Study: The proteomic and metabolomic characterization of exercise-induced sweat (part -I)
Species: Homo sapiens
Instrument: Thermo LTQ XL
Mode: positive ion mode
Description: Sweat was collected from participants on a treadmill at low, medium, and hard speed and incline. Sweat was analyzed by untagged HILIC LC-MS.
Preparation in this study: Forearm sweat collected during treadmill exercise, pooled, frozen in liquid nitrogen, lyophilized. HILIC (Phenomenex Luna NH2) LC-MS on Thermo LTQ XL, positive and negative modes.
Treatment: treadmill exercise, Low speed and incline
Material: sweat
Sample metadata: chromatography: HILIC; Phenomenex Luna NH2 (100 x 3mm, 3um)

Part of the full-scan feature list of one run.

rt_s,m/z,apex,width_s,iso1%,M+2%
775,122.084,2.1e5,4,-,-
777,90.091,1.5e5,2,-,-
778,79.989,1.8e5,1,-,-
779,76.039,1.3e5,1,-,-
779,86.096,1.6e5,4,-,-
780,90.091,1.3e5,3,-,-
781,87.091,1.4e5,2,-,-
783,186.865,1.7e5,1,-,-
785,122.084,2.1e5,5,-,-
786,87.091,1.8e5,3,-,-
787,86.096,1.8e5,4,-,-
787,84.081,1.3e5,2,-,-
787,122.084,1.7e5,4,-,-
788,186.879,2.4e5,1,-,-
789,76.039,1.6e5,2,-,-
791,186.883,2.2e5,2,-,-
792,186.876,2.1e5,1,-,-
793,122.084,1.4e5,4,-,-
796,79.989,1.6e5,2,-,-
796,76.039,1.6e5,6,-,-
797,186.876,2.2e5,2,-,-
797,122.084,1.5e5,3,-,-
799,72.081,1.4e5,4,-,-
800,186.881,2.1e5,2,-,-
800,75.099,1.6e5,5,-,-
801,79.989,1.4e5,1,-,-
802,124.086,2.1e5,9,-,-
803,90.091,1.8e5,1,-,-
806,87.092,1.5e5,11,-,-
807,76.039,1.4e5,4,-,-
808,186.882,1.9e5,2,-,-
811,79.990,1.5e5,4,-,-
811,75.100,1.4e5,3,-,-
813,124.086,2.3e5,7,-,-
814,139.119,1.4e5,2,-,-
815,186.868,1.7e5,2,-,-
816,73.076,1.6e5,2,-,-
817,79.990,1.3e5,4,-,-
817,86.096,1.5e5,7,-,-
818,139.119,1.4e5,2,-,-
819,186.859,1.9e5,2,-,-
819,79.990,1.5e5,1,-,-
820,75.100,1.3e5,2,-,-
821,79.990,2.0e5,2,-,-
822,186.870,1.7e5,1,-,-
823,186.885,1.9e5,2,-,-
823,86.096,1.5e5,1,-,-
823,186.862,1.9e5,1,-,-
825,79.990,1.7e5,4,-,-
825,90.091,1.4e5,2,-,-
826,186.877,1.7e5,6,-,-
826,75.100,1.5e5,3,-,-
828,124.087,2.1e5,18,-,-
833,75.100,1.5e5,7,-,-
834,186.877,1.8e5,3,-,-
836,75.100,1.5e5,3,-,-
841,86.096,1.5e5,8,-,-
847,124.087,1.8e5,10,-,-
848,75.099,1.5e5,3,-,-
851,86.096,1.4e5,4,-,-
854,86.096,1.4e5,2,-,-
856,75.100,1.5e5,2,-,-
857,217.104,2.4e5,2,-,-
860,86.096,1.5e5,2,-,-
861,186.867,1.5e5,2,-,-
862,83.060,1.7e5,4,-,-
862,186.867,1.7e5,2,-,-
869,186.868,1.7e5,1,-,-
878,217.105,1.9e5,3,-,-
879,86.096,1.3e5,2,-,-
880,83.060,1.7e5,2,-,-
884,186.866,1.3e5,2,-,-
885,73.076,1.3e5,1,-,-
885,195.123,2.1e5,4,-,-
885,217.105,2.2e5,3,-,-
885,105.042,1.4e5,2,-,-
892,86.096,1.6e5,3,-,-
897,186.880,1.5e5,2,-,-
899,195.122,1.6e5,10,-,-
901,186.861,1.6e5,2,-,-
903,79.989,6.3e5,1,-,-
903,105.042,2.5e5,2,-,-
905,124.087,1.8e5,7,-,-
906,105.042,1.4e5,2,-,-
913,186.882,1.4e5,1,-,-
915,83.060,1.3e5,5,-,-
917,105.042,1.5e5,7,-,-
917,74.060,1.9e5,7,-,-
919,195.123,1.6e5,24,-,-
921,186.854,1.4e5,1,-,-
923,83.060,2.2e5,1,-,-
927,105.042,1.6e5,5,-,-
929,124.087,1.9e5,25,-,-
931,83.060,1.9e5,4,-,-
934,83.060,1.7e5,5,-,-
935,186.875,1.4e5,2,-,-
936,105.042,2.0e5,8,-,-
936,217.104,1.3e5,4,-,-
937,195.122,1.4e5,6,-,-
939,186.876,1.4e5,1,-,-
941,195.122,1.4e5,5,-,-
946,83.060,1.4e5,4,-,-
949,186.871,1.4e5,2,-,-
950,124.087,1.7e5,15,-,-
952,195.122,1.4e5,4,-,-
956,195.122,1.6e5,7,-,-
958,186.855,1.3e5,2,-,-
959,83.060,1.5e5,6,-,-
960,74.060,1.3e5,14,-,-
962,217.104,1.5e5,1,-,-
963,195.123,1.4e5,5,-,-
965,186.870,1.5e5,2,-,-
966,217.104,1.8e5,1,-,-
969,195.122,1.5e5,2,-,-
969,86.096,1.5e5,3,-,-
970,74.060,1.5e5,5,-,-
973,195.122,1.4e5,3,-,-
976,186.879,1.5e5,1,-,-
977,217.104,1.8e5,3,-,-
977,86.096,1.4e5,4,-,-
982,195.122,1.3e5,5,-,-
986,186.871,1.4e5,1,-,-
994,83.060,1.4e5,2,-,-
995,124.086,1.6e5,2,-,-
1002,186.874,1.5e5,2,-,-
1003,195.123,1.5e5,6,-,-
1006,74.060,1.6e5,29,-,-
1006,186.866,1.8e5,3,-,-
1009,186.866,1.3e5,1,-,-
1013,74.060,2.0e5,4,-,-
1017,217.104,1.6e5,2,-,-
1017,195.123,1.5e5,3,-,-
1019,124.086,1.3e5,2,-,-
1020,186.875,1.5e5,3,-,-
1021,217.105,1.4e5,4,-,-
1024,124.087,1.6e5,4,-,-
1024,186.887,1.4e5,3,-,-
1025,186.868,1.5e5,2,-,-
1027,74.060,1.4e5,13,-,-
1044,186.873,1.5e5,2,-,-
1045,74.060,1.6e5,8,-,-
1046,186.867,1.5e5,2,-,-
1047,186.873,1.7e5,3,-,-
1048,186.887,1.6e5,1,-,-
1049,124.086,1.4e5,6,-,-
1050,74.060,1.4e5,4,-,-
1053,74.060,1.6e5,11,-,-
1054,124.087,1.7e5,2,-,-
1056,186.866,1.5e5,1,-,-
1059,195.123,1.4e5,4,-,-
1060,186.871,1.5e5,3,-,-
1060,87.091,1.6e5,5,-,-
1063,195.123,1.6e5,3,-,-
1074,186.868,1.7e5,3,-,-
1076,124.086,1.4e5,6,-,-
1078,87.092,1.5e5,3,-,-
1080,116.070,2.0e5,11,-,-
1083,186.877,1.5e5,2,-,-
1084,186.863,1.4e5,2,-,-
1085,124.086,1.6e5,4,-,-
1088,74.060,1.8e5,24,-,-
1089,90.055,1.4e5,19,-,-
1092,186.881,1.6e5,2,-,-
1095,186.874,1.3e5,2,-,-
1099,74.060,1.8e5,8,-,-
1102,124.087,1.4e5,5,-,-
1104,195.122,1.4e5,3,-,-
1107,124.087,1.5e5,2,-,-
1107,90.055,1.7e5,4,-,-
1108,186.861,1.4e5,2,-,-
1109,74.060,1.5e5,9,-,-
1116,124.087,1.4e5,3,-,-
1117,90.055,1.4e5,7,-,-
1125,124.086,1.4e5,3,-,-
1126,186.868,1.6e5,3,-,-
1127,74.060,1.3e5,18,-,-
1127,90.055,1.5e5,5,-,-
1130,73.076,1.5e5,6,-,-
1132,186.866,1.4e5,1,-,-
1134,195.122,1.4e5,6,-,-
1136,186.871,1.6e5,1,-,-
1140,124.087,1.4e5,6,-,-
1144,186.875,1.5e5,1,-,-
1144,74.060,1.6e5,18,-,-
1144,186.869,1.5e5,1,-,-
1146,124.087,1.3e5,4,-,-
1148,186.872,1.4e5,1,-,-
1150,87.091,1.3e5,15,-,-
1151,217.105,1.4e5,2,-,-
1153,195.123,1.4e5,1,-,-
1154,90.055,1.6e5,4,-,-
1156,186.869,1.5e5,3,-,-
1156,195.122,1.4e5,1,-,-
1159,90.055,1.4e5,2,-,-
1163,74.060,1.5e5,34,-,-
1165,124.087,1.5e5,5,-,-
1167,186.861,1.4e5,2,-,-
1170,186.874,1.6e5,2,-,-
1172,90.055,1.5e5,13,-,-
1174,186.867,1.4e5,2,-,-
1180,90.055,1.4e5,4,-,-
1182,124.087,1.3e5,18,-,-
1183,90.055,1.4e5,4,-,-
1186,87.091,1.4e5,8,-,-
1188,195.123,1.4e5,4,-,-
1189,186.874,1.6e5,2,-,-
1189,124.087,1.4e5,8,-,-
1189,74.060,1.4e5,2,-,-
1190,186.866,1.6e5,1,-,-
1192,186.883,1.4e5,2,-,-
1197,90.055,1.6e5,10,-,-
1199,186.878,1.5e5,2,-,-
1203,74.060,1.8e5,17,-,-
1203,186.871,1.4e5,1,-,-
1204,124.087,1.8e5,15,-,-
1208,186.864,1.6e5,2,-,-
1209,186.879,1.4e5,1,-,-
1209,90.055,1.6e5,12,-,-
1217,186.870,1.4e5,2,-,-
1224,87.091,1.3e5,3,-,-
1226,195.122,1.5e5,3,-,-
1229,186.868,1.3e5,1,-,-
1234,90.055,1.3e5,3,-,-
1237,124.087,1.5e5,8,-,-
1238,195.122,1.3e5,4,-,-
1240,74.060,1.5e5,32,-,-
1241,87.092,1.6e5,2,-,-
1242,186.877,1.8e5,2,-,-
1246,124.087,1.5e5,6,-,-
1251,90.055,1.4e5,15,-,-
1252,217.105,1.3e5,2,-,-
1254,195.122,1.3e5,7,-,-
1263,409.150,1.3e5,2,-,-
1265,186.875,1.5e5,1,-,-
1269,87.091,1.5e5,10,-,-
1278,124.087,1.5e5,4,-,-
1286,186.880,1.6e5,2,-,-
1288,195.123,1.4e5,2,-,-
